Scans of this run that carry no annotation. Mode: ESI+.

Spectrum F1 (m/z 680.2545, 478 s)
strong (>30%): 337.1017 365.1339 677.4801
medium (5-30%): 338.1043 366.1377 678.4825

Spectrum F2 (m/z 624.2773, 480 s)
strong (>30%): 163.0717 337.1021
medium (5-30%): 105.0287 164.0753 311.2528 325.1946 338.1063 429.3697
weak (<5%): 133.0824 149.0558 393.3469

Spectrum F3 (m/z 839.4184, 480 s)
strong (>30%): 497.2697
medium (5-30%): 365.1319 366.1339 498.2739
weak (<5%): 499.2852

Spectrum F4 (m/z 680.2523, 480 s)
strong (>30%): 337.1021 365.1349
medium (5-30%): 338.1081 366.1369 677.4747 678.4832
weak (<5%): 149.0571 367.1408 388.2418 615.4261

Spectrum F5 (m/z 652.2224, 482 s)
strong (>30%): 337.1030
medium (5-30%): 338.1073 365.1346 649.2018 650.2106

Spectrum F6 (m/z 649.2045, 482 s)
strong (>30%): 337.1022
medium (5-30%): 149.0556 338.1081 649.2054

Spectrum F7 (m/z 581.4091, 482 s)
strong (>30%): 133.0829 177.1093 197.2220 337.1022 371.2256 567.4464
medium (5-30%): 89.0551 113.1248 117.0856 127.1445 135.0982 169.0222 175.1311 186.1178 221.1351 233.1694 283.1714 285.2880 327.1964 329.3021 568.4435 579.3804

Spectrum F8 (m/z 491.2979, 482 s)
strong (>30%): 488.3595 491.2967
medium (5-30%): 97.0633 105.0305 109.0946 135.0429 141.0143 149.0557 159.0280 161.1339 163.0677 169.0111 177.0836 187.0197 197.1037 199.1300 215.0210 233.0254 239.1737 269.1375 489.2351 489.3643

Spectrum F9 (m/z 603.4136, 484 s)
strong (>30%): 133.0811 163.0736 261.1067 365.1345 601.4025 603.4086
medium (5-30%): 89.0551 105.0277 161.1197 169.0239 177.1061 191.0596 219.0803 273.2364 301.0938 337.0983 366.1405 477.2022 547.2649 594.8901 597.3760 597.8814

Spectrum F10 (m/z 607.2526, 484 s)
strong (>30%): 159.1117 163.0707 395.3632 605.4036
medium (5-30%): 105.0275 131.0668 145.0991 164.0745 169.0251 197.1344 241.1903 261.1081 267.1454 279.0583 311.1551 337.1005 365.1352 366.1347 489.3368 500.1961 543.2231 587.2349

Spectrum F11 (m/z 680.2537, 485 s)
strong (>30%): 337.1026 365.1342
medium (5-30%): 338.1060 366.1389 677.4808 678.4805
weak (<5%): 367.1386

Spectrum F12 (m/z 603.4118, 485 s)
strong (>30%): 365.1328 601.4007
medium (5-30%): 89.0559 105.0322 116.1069 163.0708 177.1069 232.8992 257.0760 261.1136 273.1647 311.2654 319.1129 337.0974 345.1206 389.1658 477.2022 521.2322 527.2955 569.3165 586.3817 597.3727

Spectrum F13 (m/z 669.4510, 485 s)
strong (>30%): 325.1966 365.1343
medium (5-30%): 89.0545 133.0817 149.0609 163.0721 175.0962 177.1082 221.1402 285.2762 326.1977 329.3016 337.0992 355.2808 356.2839 366.1352 367.1410 459.2736 582.3539 655.4979 660.9290 663.4169

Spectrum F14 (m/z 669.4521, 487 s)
strong (>30%): 325.1969 355.2794 365.1327
medium (5-30%): 133.0828 141.1597 177.1100 197.2219 239.1479 283.1690 285.2715 326.2034 329.3051 337.1051 338.1010 366.1343 367.1367 369.2920 459.2853 655.4962 663.4130 667.4370 669.4469

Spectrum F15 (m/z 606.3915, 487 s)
strong (>30%): 133.0808 163.0695 365.1350 395.3661 597.3849
medium (5-30%): 117.0859 131.0779 134.0904 149.0544 169.0252 177.1093 229.2112 262.1039 293.1686 311.2524 338.1005 345.1313 521.2379 587.3889 598.3738 603.3806 603.4366

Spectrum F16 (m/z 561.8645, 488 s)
strong (>30%): 133.0802 169.0216 261.1073 311.2514 325.1975 369.1920 559.4050
medium (5-30%): 115.0707 131.0801 149.0529 163.0712 164.9198 177.1065 231.0624 257.0769 267.1204 301.1091 312.2586 391.1484 477.2036 543.2123 553.3456

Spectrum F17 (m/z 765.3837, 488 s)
strong (>30%): 451.2652
medium (5-30%): 337.1017 452.2696
weak (<5%): 338.1050 453.2698

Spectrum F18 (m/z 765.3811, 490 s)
strong (>30%): 451.2646
medium (5-30%): 337.1023 452.2686
weak (<5%): 338.1067 453.2677

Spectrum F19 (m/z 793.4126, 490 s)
strong (>30%): 365.1327 451.2624
medium (5-30%): 337.1029 366.1344 369.2921 452.2681 479.2672
weak (<5%): 453.2657 775.5281 776.5286

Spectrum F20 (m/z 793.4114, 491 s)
strong (>30%): 365.1357 451.2635
medium (5-30%): 337.1008 366.1334 369.2949 452.2679 453.2685 477.2459 479.2607 775.5332 776.5381
weak (<5%): 89.0551 98.9828 133.8545 150.0559 301.1011 348.3199 365.3655 425.2377 493.2607 495.2290 791.4805

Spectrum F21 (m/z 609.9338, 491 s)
strong (>30%): 117.0870 175.1303 233.1744 389.2502 395.3669 608.3669
medium (5-30%): 157.0944 177.1128 215.1559 221.1088 235.1559 262.1903 283.2642 291.2110 325.1990 337.1017 365.1345 396.3684 411.3550 447.2958 484.3694 607.3862

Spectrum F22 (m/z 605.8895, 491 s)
strong (>30%): 117.0874 233.1702 365.1340
medium (5-30%): 115.0708 133.0847 141.1608 157.1009 175.1314 177.1093 229.2045 261.1033 337.0972 366.1381 367.1443 367.2622 389.1607 524.3928 527.3289 595.4005 597.3685 598.3794 603.4087

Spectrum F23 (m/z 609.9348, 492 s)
strong (>30%): 115.0716 117.0877 175.1301 233.1729 389.2468 395.3642 608.3688
medium (5-30%): 99.0751 135.1003 217.1909 261.1077 291.2133 331.2057 365.1303 396.3616 425.3089 429.2780 447.2869 505.3289 545.3629 601.9241 607.4016

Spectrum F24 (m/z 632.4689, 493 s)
strong (>30%): 89.0570 133.0828 149.0557 163.0714 165.0873 177.1086 201.0375 203.0466 209.1150 221.1814 283.1770 283.2597 289.2516 296.1362 333.2732 337.1077 365.1248 447.2572 465.2817 629.3995 630.3847 630.8831

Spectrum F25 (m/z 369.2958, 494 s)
strong (>30%): 369.2979
medium (5-30%): 103.0187 134.9922 141.0142 147.1107 221.1348 242.1926 253.0610 287.1059 303.1794

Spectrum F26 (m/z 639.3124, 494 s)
strong (>30%): 325.1958 337.1028
medium (5-30%): 326.2012 338.1059 637.4294
weak (<5%): 163.0722 325.2662 339.1046

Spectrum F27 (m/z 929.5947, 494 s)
strong (>30%): 337.1025 929.5934
medium (5-30%): 149.0576 177.1059 338.1054 554.7864 591.3242 908.6095 909.6170 927.4588
weak (<5%): 89.0553 317.1715 335.2463 337.1793 362.6971 365.1327 449.1340 470.5061 631.4284 643.5623 761.0500 867.4398

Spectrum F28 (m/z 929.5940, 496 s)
strong (>30%): 929.5938
medium (5-30%): 147.1171 337.1009 338.0995 411.3529 591.4396 908.6260 909.6083 910.6249 927.4522
weak (<5%): 133.0825 184.1197 189.1089 275.1995 402.9761 499.3772 505.3481 533.3707 577.3981 773.3353 926.5594 927.6406

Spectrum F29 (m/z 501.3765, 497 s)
strong (>30%): 499.3707 501.3726
medium (5-30%): 165.0847 333.2783
weak (<5%): 121.0624 122.0675 136.0723 151.0131 164.0875 171.1026 177.1084 215.0974 261.1053 261.2207 268.9854 325.1601 337.1262 340.2514 442.2057 455.1574 457.3404 499.3205

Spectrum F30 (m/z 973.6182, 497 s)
strong (>30%): 973.6225
medium (5-30%): 133.0803 178.1116 411.3667 459.2791 495.2476 570.0510 907.5220 952.6338 953.6426
weak (<5%): 146.0589 197.1285 213.0434 323.0822 337.0991 370.7053 526.7666 565.2418 597.3211 600.7833 675.1668 748.3432

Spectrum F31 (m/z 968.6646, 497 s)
strong (>30%): 951.6371 952.6401
medium (5-30%): 89.0552 149.0555 157.0993 161.1214 229.2060 247.2057 273.2400 386.8810 390.9469 397.6819 459.2751 508.2565 573.3366 592.3520 635.2805 635.3688 679.3915 907.5480 953.6440 965.5756

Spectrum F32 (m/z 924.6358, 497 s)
strong (>30%): 922.0106
medium (5-30%): 337.1034 907.6103 908.6118 909.6233 923.0093
weak (<5%): 185.1861

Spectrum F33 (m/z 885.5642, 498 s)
strong (>30%): 885.5696
medium (5-30%): 864.5930 865.5943
weak (<5%): 117.0877 149.0536 149.1310 184.0689 226.9506 227.0943 227.1251 273.2341 291.2323 293.2128 309.1948 325.2932 340.2234 445.3204 453.2744 523.5839 819.4894 883.4301 883.5020

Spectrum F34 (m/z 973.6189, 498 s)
strong (>30%): 973.6245
medium (5-30%): 141.1592 185.1848 325.1994 630.3113 630.9103 952.6418 953.6453
weak (<5%): 304.1746 369.2996 383.1000 411.3589 423.8949 474.4344 517.3878 580.6039 606.0672 629.6247 664.3776 724.9271 763.9997 765.5588

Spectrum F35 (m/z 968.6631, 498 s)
strong (>30%): 951.6348 952.6536
medium (5-30%): 124.9947 163.0706 177.1144 265.1653 273.2476 292.1350 301.1139 319.2200 436.2252 470.5771 547.3212 563.6323 573.3417 575.0491 591.3432 592.3859 629.5410 864.5770 953.6352 966.5930

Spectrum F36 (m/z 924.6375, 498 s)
strong (>30%): 922.0098 923.0154
medium (5-30%): 907.6130 908.6109
weak (<5%): 185.1887 337.1027 459.2691

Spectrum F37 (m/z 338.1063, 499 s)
strong (>30%): 224.1263
medium (5-30%): 150.0874 152.1041 194.0795 195.0923 196.0930 225.1285 336.2517
weak (<5%): 109.0634 151.0946

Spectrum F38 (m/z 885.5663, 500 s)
strong (>30%): 885.5684
medium (5-30%): 275.1944 277.2171 630.2850 864.5973 865.6109
weak (<5%): 119.0360 147.1149 184.0666 230.1522 427.2997 439.0172 491.3466 495.2448 519.3513 537.3610 546.9589 571.3245 647.3129 748.3411 819.4951 867.6085

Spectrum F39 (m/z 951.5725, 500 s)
strong (>30%): 951.5777
medium (5-30%): 365.1356 496.2383 607.3069
weak (<5%): 133.0616 149.0655 150.0608 168.0987 309.2459 395.6740 399.2443 459.9086 477.2209 495.2616 512.7484 526.2465 529.3861 529.7644 614.6167 724.4539 782.4330 923.4033

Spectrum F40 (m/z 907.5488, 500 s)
strong (>30%): 907.5541
medium (5-30%): 411.3605 412.3654 517.8642 905.5654
weak (<5%): 121.1004 155.0838 183.0749 205.0662 224.0878 273.2340 281.0979 337.1028 361.7995 366.1343 368.2601 382.0439 442.0231 591.3270 595.3218 597.2761 903.5340

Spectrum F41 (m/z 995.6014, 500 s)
strong (>30%): 995.6035
medium (5-30%): 595.2871 670.3113 683.5073 993.5187
weak (<5%): 115.0518 127.0341 131.0834 133.0954 203.1600 247.1397 271.1486 303.1778 329.1900 411.3567 480.2655 489.4566 507.2725 605.3972 617.3372 628.6339 634.3179

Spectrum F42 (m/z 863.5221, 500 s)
strong (>30%): 863.5229
medium (5-30%): 149.0570 549.2551
weak (<5%): 133.0792 169.0217 173.1169 211.1347 221.1342 247.2040 287.8329 292.2245 326.7853 345.1935 370.9417 374.8081 439.2506 521.2623 523.3710 551.3096 553.2569 723.8776 861.5282

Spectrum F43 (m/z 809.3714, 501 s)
strong (>30%): 495.2560
medium (5-30%): 337.1034 338.1042 439.1922 496.2564
weak (<5%): 497.2616

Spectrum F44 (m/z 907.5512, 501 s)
strong (>30%): 907.5498
medium (5-30%): 495.2419 905.5811
weak (<5%): 127.0676 133.0826 149.0565 201.0721 337.1038 337.2064 365.1379 398.1688 411.3692 420.2621 429.3842 433.0309 485.3142 510.2482 517.5513 550.3111 553.2682 615.3947 904.6142

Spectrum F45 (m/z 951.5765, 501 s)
strong (>30%): 951.5708
medium (5-30%): 495.2703
weak (<5%): 109.0614 125.0888 133.0842 160.9187 163.0711 216.9188 349.1966 421.7621 423.3724 429.1133 479.2600 572.6711 578.4993 591.3749 593.5652 622.9741 640.2811 693.8414 737.5336 949.5256

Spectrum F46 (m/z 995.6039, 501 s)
strong (>30%): 995.5995
medium (5-30%): 411.3573 495.2537
weak (<5%): 95.0463 143.1065 163.0758 265.1441 334.6645 413.2989 473.2801 487.2332 492.5671 520.2825 521.2114 523.2867 527.2921 543.2579 598.0893 615.4309 622.9727 675.4815 688.0560

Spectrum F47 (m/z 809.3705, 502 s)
strong (>30%): 495.2554 496.2585
medium (5-30%): 337.1014
weak (<5%): 247.1946 497.2584

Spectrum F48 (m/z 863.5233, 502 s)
strong (>30%): 863.5266
medium (5-30%): 133.0833 337.0986 551.3137 861.5182
weak (<5%): 149.0533 177.1158 191.0744 197.2208 228.1328 255.1252 267.1870 301.0977 331.1916 356.2350 362.4159 371.2205 373.2018 381.2381 457.3270 621.3555 635.3713

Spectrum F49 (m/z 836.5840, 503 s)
strong (>30%): 365.1368 495.2552 819.5632
medium (5-30%): 133.0690 133.0860 175.0765 185.1851 209.1123 275.0763 314.6742 365.1905 366.1364 371.2168 393.1801 459.2813 496.2508 497.2733 503.2991 680.4083 820.5546 833.5806 834.5333

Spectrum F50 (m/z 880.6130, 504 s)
strong (>30%): 863.5870 864.5916
medium (5-30%): 141.1599 142.1680 155.0962 164.9153 177.1045 229.2124 251.1285 273.2356 365.1312 366.1343 371.2031 415.2345 503.2988 537.2606 538.2978 547.3179 635.3772 865.5936 877.5751 878.5729

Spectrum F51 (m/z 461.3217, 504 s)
strong (>30%): 461.3205
medium (5-30%): 108.0700 124.9924 211.1616 216.1535 269.1810 271.1655 293.1341 337.1034 428.2162 458.3524 459.3051 459.3577
weak (<5%): 78.0244 123.1091 200.1482 208.1288 210.1313 217.1454 240.1981 261.1015 272.1698

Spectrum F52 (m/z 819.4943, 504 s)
strong (>30%): 819.4933
medium (5-30%): 177.1086 184.0710 193.0865 226.9498 365.1306 497.2713
weak (<5%): 91.0496 97.0598 151.1021 165.1242 211.1210 227.9518 306.7596 315.1559 337.1039 338.1058 379.2250 407.2007 415.3050 433.1546 479.2640

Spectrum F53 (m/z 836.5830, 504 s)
strong (>30%): 365.1331 495.2574 819.5596 820.5609 833.5353
medium (5-30%): 117.0882 151.0924 177.1111 229.2114 273.2375 294.7989 301.1006 366.1345 393.1824 415.2444 459.2750 496.2545 497.2787 503.2929 523.2791 680.4127 821.5621

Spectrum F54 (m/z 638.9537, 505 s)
strong (>30%): 325.1956 337.1034
medium (5-30%): 115.0728 117.0865 157.1204 175.1301 215.1598 233.1728 234.1777 291.2130 326.1982 338.1073 389.2609 505.3274
weak (<5%): 133.0841 201.1108 325.2724 327.1959 339.1125 411.3637 635.4174 636.4102

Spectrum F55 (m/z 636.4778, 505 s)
strong (>30%): 117.0866 325.1955 337.1016
medium (5-30%): 115.0715 133.0856 157.1179 175.1295 176.1331 233.1717 291.2149 319.2194 325.2667 326.2090 338.1048 349.2595 365.1378 389.2511 395.2480 505.3365 621.4083 633.4064 634.3552

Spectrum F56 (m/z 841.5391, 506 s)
strong (>30%): 841.5379
medium (5-30%): 149.0563 365.1399 417.3011 495.2561 497.2657 527.2816 821.5806
weak (<5%): 98.9824 113.0558 153.0873 209.0893 211.1359 319.0999 337.1063 369.2968 399.2415 479.3712 524.2786 569.3104 838.4593 839.4530

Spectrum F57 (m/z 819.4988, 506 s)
strong (>30%): 819.4942
medium (5-30%): 133.0842 164.9161 249.1098 365.1317 509.2672
weak (<5%): 131.0641 149.0554 150.0976 153.0510 184.0698 185.1808 295.2263 313.2013 378.2263 429.2450 477.3243 779.4112 815.4534 816.4849 817.5626 817.6059

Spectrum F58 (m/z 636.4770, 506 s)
strong (>30%): 175.1289 233.1719 325.1963 337.1031
medium (5-30%): 115.0707 117.0875 145.0820 149.0553 176.1353 186.1219 204.1523 291.2144 313.1989 326.1974 338.1048 389.2456 425.3100 429.2878 465.3408 505.3266 545.3616 633.4548

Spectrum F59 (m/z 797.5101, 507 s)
strong (>30%): 797.5103
medium (5-30%): 149.0545 325.1905 367.1164 445.3113 495.2656
weak (<5%): 89.0550 121.0587 123.0881 134.0829 141.1671 164.9137 171.1059 261.2132 291.8990 327.1174 337.1027 481.2845 483.3716 490.3456 555.3254 777.5396

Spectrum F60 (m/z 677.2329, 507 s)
strong (>30%): 337.1016 365.1338
medium (5-30%): 163.0726 338.1058 366.1380 514.4086 677.2333
weak (<5%): 158.0787 512.4296 515.4103 555.1998

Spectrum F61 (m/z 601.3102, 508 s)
strong (>30%): 315.0946 545.2421 601.3057
medium (5-30%): 141.0822 177.0300 179.0670 213.0266 259.0297 316.1006 317.1027 365.1360 369.1011 443.1741 471.1733 499.2414 501.2518 527.2339 528.2423 546.2471
weak (<5%): 180.0753 261.1113 371.1140

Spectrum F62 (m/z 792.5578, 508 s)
strong (>30%): 775.5321
medium (5-30%): 185.1913 221.1327 229.2153 257.0767 273.2382 299.1559 319.1147 337.0988 365.1334 371.2087 421.2572 449.2433 449.2950 451.2609 459.2711 503.2885 591.3444 635.3878 636.3718 776.5305 777.5372

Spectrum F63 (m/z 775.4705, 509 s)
strong (>30%): 775.4694
medium (5-30%): 459.3083
weak (<5%): 123.0756 133.0822 149.0951 161.0894 193.1136 209.1095 235.1772 273.1121 292.2239 309.1950 317.2537 381.1436 403.2200 407.1683 425.2825 445.2386 529.3163 597.3021 601.3066 773.4750

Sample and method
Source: Homo sapiens
Mass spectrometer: maXis
Study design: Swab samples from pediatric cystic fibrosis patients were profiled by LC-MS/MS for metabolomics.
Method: maXis LC-MS/MS
Clinical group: pediatric cystic fibrosis
Project: Pediatric CF samples
